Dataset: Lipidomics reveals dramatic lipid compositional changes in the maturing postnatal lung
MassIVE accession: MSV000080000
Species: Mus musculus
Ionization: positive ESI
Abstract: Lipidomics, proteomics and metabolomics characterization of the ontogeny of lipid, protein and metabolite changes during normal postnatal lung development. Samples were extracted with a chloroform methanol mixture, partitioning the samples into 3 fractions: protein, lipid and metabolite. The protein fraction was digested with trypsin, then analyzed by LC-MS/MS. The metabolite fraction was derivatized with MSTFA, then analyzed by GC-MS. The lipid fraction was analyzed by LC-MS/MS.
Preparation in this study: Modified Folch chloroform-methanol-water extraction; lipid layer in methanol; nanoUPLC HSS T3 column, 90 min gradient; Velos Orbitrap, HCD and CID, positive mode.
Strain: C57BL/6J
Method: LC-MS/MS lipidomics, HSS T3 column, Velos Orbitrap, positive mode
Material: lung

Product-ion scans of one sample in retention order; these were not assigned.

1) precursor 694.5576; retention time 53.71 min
#Ion m/z  rel. int.
124.9991  32
184.0721  999
185.0756  271
186.0763  118

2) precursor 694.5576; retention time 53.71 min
#Ion m/z  rel. int.
184.0192  999
185.0041  309
185.9942  147

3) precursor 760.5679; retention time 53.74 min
#Ion m/z  rel. int.
184.0189  999
185.0092  262
186.0062  123

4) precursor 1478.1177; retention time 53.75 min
#Ion m/z  rel. int.
692.5841  767
693.6052  999
694.6664  511
706.6266  42
707.6989  104
708.6971  38
720.5354  250
732.5667  583
734.6238  29
746.5774  766
747.3749  27
758.5865  231
760.6746  109
772.6160  47
784.6198  476
785.5907  787
786.6580  509
798.7451  103
799.6486  179
800.6348  167
817.6520  41
877.6526  35
909.6411  29
929.7972  49
967.7340  96
968.6831  119
969.7626  111
1419.0221  189

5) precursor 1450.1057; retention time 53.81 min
#Ion m/z  rel. int.
691.6113  24
692.5340  999
693.2080  21
706.6025  107
758.5608  709
759.5074  27
772.6714  156
875.7308  30
941.6940  111
1391.0559  45

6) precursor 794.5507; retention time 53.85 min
#Ion m/z  rel. int.
91.0535  21
95.0847  27
124.9989  81
184.0718  999
185.0755  185
186.0760  126
187.0795  26
653.5381  21

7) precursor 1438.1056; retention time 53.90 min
#Ion m/z  rel. int.
692.5356  999
706.5681  174
732.5891  59
746.5645  692
747.6077  20
760.5685  148
875.6436  34
929.6460  81
1379.1095  59

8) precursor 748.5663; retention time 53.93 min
#Ion m/z  rel. int.
124.9989  35
184.0719  999
185.0754  228
186.0761  102

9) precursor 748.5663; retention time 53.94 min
#Ion m/z  rel. int.
184.0174  999
185.0047  292
186.0259  112
361.2712  31
362.2343  29
364.2465  453
385.2757  187
388.2534  165
390.2403  89
624.5372  79
730.5479  144

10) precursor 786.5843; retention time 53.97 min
#Ion m/z  rel. int.
184.0031  999
184.9929  258
186.0186  109

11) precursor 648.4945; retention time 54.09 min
#Ion m/z  rel. int.
285.2248  181
313.2751  66
336.2106  266
364.2464  999
364.9658  60
630.5170  176

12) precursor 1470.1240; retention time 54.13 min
#Ion m/z  rel. int.
734.6080  561
735.6179  999
736.5786  545
737.2143  21
748.6047  69
749.5888  140
750.6033  91
917.6761  30
918.6727  52
919.6461  41
1411.0844  52

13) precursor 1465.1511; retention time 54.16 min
#Ion m/z  rel. int.
731.0134  25
731.6322  586
734.5931  716
745.6359  24
748.7031  87
917.6611  999

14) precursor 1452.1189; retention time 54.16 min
#Ion m/z  rel. int.
716.5803  29
717.6182  79
718.5652  999
719.2631  37
732.6128  118
734.5625  613
735.6350  80
736.5585  31
748.5983  114
901.6510  25
917.6284  91
1393.0603  46

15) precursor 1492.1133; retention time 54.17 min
#Ion m/z  rel. int.
734.5930  962
748.5543  131
756.6547  32
757.5961  122
758.5700  999
759.5198  28
772.5814  118
917.6396  42
941.6643  72
1433.0814  67

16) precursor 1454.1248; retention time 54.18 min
#Ion m/z  rel. int.
718.6342  570
719.5916  999
720.5665  742
721.4760  27
732.8496  57
733.6577  80
734.5719  618
735.5935  747
736.5332  317
748.6259  129
749.6526  151
750.5701  90
820.8036  35
901.7329  27
902.7700  27
903.7249  26
917.7205  48
918.6908  88
919.7463  43
1394.2489  21
1395.0848  84

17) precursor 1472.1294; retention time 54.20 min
#Ion m/z  rel. int.
124.9986  43
184.0716  999
185.0751  240
186.0760  106

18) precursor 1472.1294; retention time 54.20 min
#Ion m/z  rel. int.
734.5641  249
735.5560  674
736.5682  999
737.5820  681
738.5718  243
748.6877  32
749.6049  77
750.5751  145
751.6068  107
752.6670  32
918.6907  31
919.7457  42
920.7126  56
921.6663  25
1413.1376  69

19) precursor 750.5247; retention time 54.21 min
#Ion m/z  rel. int.
184.0490  161
198.0565  29
266.2217  31
364.2679  609
365.2411  999
366.2386  601
385.3063  205
386.3162  395
387.2580  256
609.5549  37
691.4139  27
732.4697  390
733.2899  29

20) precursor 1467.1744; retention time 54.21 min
#Ion m/z  rel. int.
713.7636  88
731.7566  36
732.6725  483
733.7181  350
734.8002  411
735.7538  999
736.6598  517
747.8147  81
748.6804  62
749.4800  228
750.9781  107
838.3101  109
860.7151  60
915.7327  55
917.6785  466
918.7042  933
919.7595  318

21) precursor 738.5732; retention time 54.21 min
#Ion m/z  rel. int.
124.9987  43
184.0718  999
185.0753  420
186.0761  479
187.0797  110

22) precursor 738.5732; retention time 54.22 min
#Ion m/z  rel. int.
184.0025  999
184.9985  440
185.9746  449
187.0128  112
679.5029  22

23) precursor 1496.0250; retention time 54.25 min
#Ion m/z  rel. int.
551.6301  78
734.6127  755
735.6979  259
736.7966  272
746.6642  167
748.6403  62
750.8101  55
758.5781  163
759.6183  216
760.7099  660
761.6697  337
762.5829  999
944.5537  76
945.5564  215
1128.7917  272
1129.4274  141
1190.0435  38
1373.2412  40
1437.1985  315

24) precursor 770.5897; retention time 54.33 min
#Ion m/z  rel. int.
184.0100  834
184.9855  226
185.9511  71
386.2409  72
487.3775  22
505.2199  54
629.5646  186
647.4547  128
727.4414  999
728.5585  45

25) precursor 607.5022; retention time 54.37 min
#Ion m/z  rel. int.
129.0116  25
149.1023  28
155.0855  22
173.0507  29
185.0822  28
187.1317  50
197.0724  32
201.2160  23
227.2012  44
237.1535  30
239.1586  37
249.1404  27
261.2617  52
266.1895  21
267.1542  46
279.1808  999
279.8984  24
283.2479  23
291.1845  33
293.2114  24
309.1216  46
311.2136  42
331.3054  33
449.4810  27
495.2842  57
551.3047  596
571.5862  23
589.4875  99

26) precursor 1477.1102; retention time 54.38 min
#Ion m/z  rel. int.
707.5336  22
719.7339  35
734.5507  686
735.5984  863
742.5592  999
743.5927  786
744.3345  34
748.6666  136
749.7740  128
756.6546  95
757.7339  89
785.3118  25
820.8632  33
828.7444  21
867.7029  35
918.1617  67
918.8206  45
925.6274  72
926.7145  61
1418.1261  58

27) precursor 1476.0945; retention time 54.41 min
#Ion m/z  rel. int.
692.6569  32
734.5853  708
742.5193  999
743.1820  22
748.6431  105
756.6644  136
827.7070  22
917.6487  130
1417.1685  37

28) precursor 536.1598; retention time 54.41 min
#Ion m/z  rel. int.
149.0437  370
167.0541  134
221.0825  85
223.0619  91
225.0408  24
239.0930  58
281.0489  510
297.0804  22
299.0593  999
341.0151  64
344.9737  127
359.0254  151
415.0337  516
503.1039  86

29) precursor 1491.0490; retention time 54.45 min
#Ion m/z  rel. int.
479.3817  49
573.4990  162
574.4429  55
697.4457  98
698.4843  116
734.5977  41
748.6801  45
749.7532  21
755.3258  49
756.5730  575
757.6345  999
758.2719  42
941.3411  42
1123.3245  83
1491.0457  47

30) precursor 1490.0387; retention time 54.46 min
#Ion m/z  rel. int.
573.5623  319
574.5916  32
697.5709  265
734.5574  69
748.5952  49
749.5411  55
755.5179  60
756.6299  999
757.4608  32
758.3065  115
759.4986  22
784.6080  29
1013.0240  23
1122.1995  60
1122.8209  39

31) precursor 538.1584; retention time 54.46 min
#Ion m/z  rel. int.
149.0438  807
150.0428  105
151.0405  243
167.0542  278
169.0510  90
184.0714  47
221.0825  127
223.0641  108
225.0555  64
239.0930  74
241.0896  47
281.0490  501
282.0497  192
283.0462  514
299.0596  924
300.0599  408
301.0568  999
328.9597  58
343.0127  83
344.9738  153
345.9741  123
346.9714  387
359.0262  92
360.0241  56
361.0234  224
415.0333  74
416.0350  82
417.0320  528

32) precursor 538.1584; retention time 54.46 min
#Ion m/z  rel. int.
281.0123  83
281.9850  51
282.9771  120
504.2090  23
505.0777  398
520.4574  69
521.0906  999
521.6933  33

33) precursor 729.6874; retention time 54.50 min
#Ion m/z  rel. int.
266.2738  999
268.2854  113
337.3839  26
420.4090  33
463.2124  30
474.3917  21
687.5996  51

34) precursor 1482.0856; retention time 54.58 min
#Ion m/z  rel. int.
479.3881  54
709.6173  51
716.7802  29
734.6606  504
735.6523  522
736.5967  150
737.3285  49
746.5521  232
747.6531  612
748.5394  999
749.5190  113
750.8307  54
760.7740  40
761.5944  65
762.9790  39
833.8668  35
861.5836  40
899.6796  31
919.7374  38
930.6284  45
931.5740  66
985.7083  49
986.3243  73
1015.8578  34
1114.3263  285
1423.1620  159

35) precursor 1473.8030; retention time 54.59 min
#Ion m/z  rel. int.
707.5894  28
734.6299  237
735.5916  404
736.5630  999
737.6387  876
738.6493  755
739.6841  183
740.6525  109
746.6230  30
749.6400  81
750.6389  86
751.7314  67
752.7150  116
753.6286  53
768.8280  158
809.6724  22
822.6387  45
825.8209  21
919.5847  63
921.6929  97
925.8728  24
1413.3132  28
1414.1390  42
1415.2141  108

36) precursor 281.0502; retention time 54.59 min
#Ion m/z  rel. int.
251.0013  7
265.0179  126
266.9971  41
281.0492  999

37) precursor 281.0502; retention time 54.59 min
#Ion m/z  rel. int.
85.1075  85
110.9557  269
125.0928  44
135.0668  99
139.0529  211
141.1675  312
149.0602  206
151.1838  110
160.1253  61
189.1971  68
207.0160  130
219.1995  139
221.1213  999
231.2391  85
235.1074  150
237.1951  194
264.2063  264
265.2793  126
267.1566  223
268.0618  204

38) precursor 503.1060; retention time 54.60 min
#Ion m/z  rel. int.
149.0438  999
167.0542  362
221.0826  193
225.0412  21
239.0930  104
264.2676  25
281.0489  496
299.0594  901
326.9634  64
341.0155  103
344.9739  519
359.0256  236
415.0339  424

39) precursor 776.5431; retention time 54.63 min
#Ion m/z  rel. int.
184.0234  21
385.2660  169
386.2747  327
387.2899  205
390.2941  700
391.2751  999
392.2555  536
635.5123  48
758.5273  311

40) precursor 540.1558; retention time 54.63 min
#Ion m/z  rel. int.
149.0435  426
150.0420  74
151.0403  442
167.0539  179
169.0504  128
223.0773  90
241.0908  65
281.0478  146
282.0501  142
283.0459  473
284.0468  174
285.0419  237
299.0592  302
300.0597  286
301.0567  999
302.0564  369
303.0536  452
343.0117  66
346.9699  213
347.9727  143
348.9690  201
361.0235  157
362.0218  71
363.0219  116
417.0304  219
418.0314  228
419.0288  547
507.1002  60

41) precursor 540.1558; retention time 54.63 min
#Ion m/z  rel. int.
281.0534  26
282.0156  22
282.9998  104
284.0103  35
285.0011  57
506.1673  33
507.1208  359
522.4200  76
523.1089  999
524.2028  22

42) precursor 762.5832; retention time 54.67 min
#Ion m/z  rel. int.
184.0255  999
185.0598  208
186.0733  163
480.4662  25
496.5263  46
579.7174  21

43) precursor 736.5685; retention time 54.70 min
#Ion m/z  rel. int.
124.9991  32
184.0720  999
185.0756  255
186.0763  102

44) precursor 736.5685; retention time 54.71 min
#Ion m/z  rel. int.
184.0384  999
185.0076  349
186.0167  104

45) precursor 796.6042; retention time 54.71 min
#Ion m/z  rel. int.
184.0349  999
185.0066  234
185.9727  84
655.5979  37
753.4652  161

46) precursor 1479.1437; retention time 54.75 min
#Ion m/z  rel. int.
718.6346  72
719.6326  54
734.5696  559
735.6278  559
744.6144  787
745.6052  999
748.6634  119
749.6667  104
758.6010  105
759.6404  101
760.5946  34
761.5765  46
917.7662  70
918.6899  77
927.9802  26
1420.1903  106

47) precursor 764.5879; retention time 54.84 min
#Ion m/z  rel. int.
124.9988  44
184.0719  999
185.0754  398
186.0761  451
187.0796  105

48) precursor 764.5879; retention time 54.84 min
#Ion m/z  rel. int.
183.9960  999
184.9903  498
185.9680  511
187.0017  112
188.0345  26
499.5107  23
623.6229  53

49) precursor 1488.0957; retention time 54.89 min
#Ion m/z  rel. int.
694.4613  77
728.6560  278
744.6225  999
745.5515  92
758.6406  356
760.4612  214
770.4686  201
798.5764  40
927.6842  289
1305.2351  145
1382.9880  55
1428.8225  44

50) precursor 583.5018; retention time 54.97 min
#Ion m/z  rel. int.
131.0798  48
135.0621  41
145.0909  26
165.1245  24
185.1064  26
187.1216  36
189.1888  25
201.1905  50
203.1018  95
227.2416  31
261.2352  65
267.1724  29
269.2411  185
271.2226  40
277.3287  37
279.2660  999
280.1308  30
285.2031  121
287.2303  40
297.3070  24
313.3687  34
393.4518  24
413.3747  33
427.3864  30
481.4767  32
509.5049  105
547.5368  31
565.4860  249

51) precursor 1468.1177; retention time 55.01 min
#Ion m/z  rel. int.
707.5900  30
708.6713  23
734.5734  894
735.5773  999
736.3901  39
748.6386  133
749.6206  131
761.6547  30
820.7952  23
917.7338  50
918.7448  37
1410.2179  40
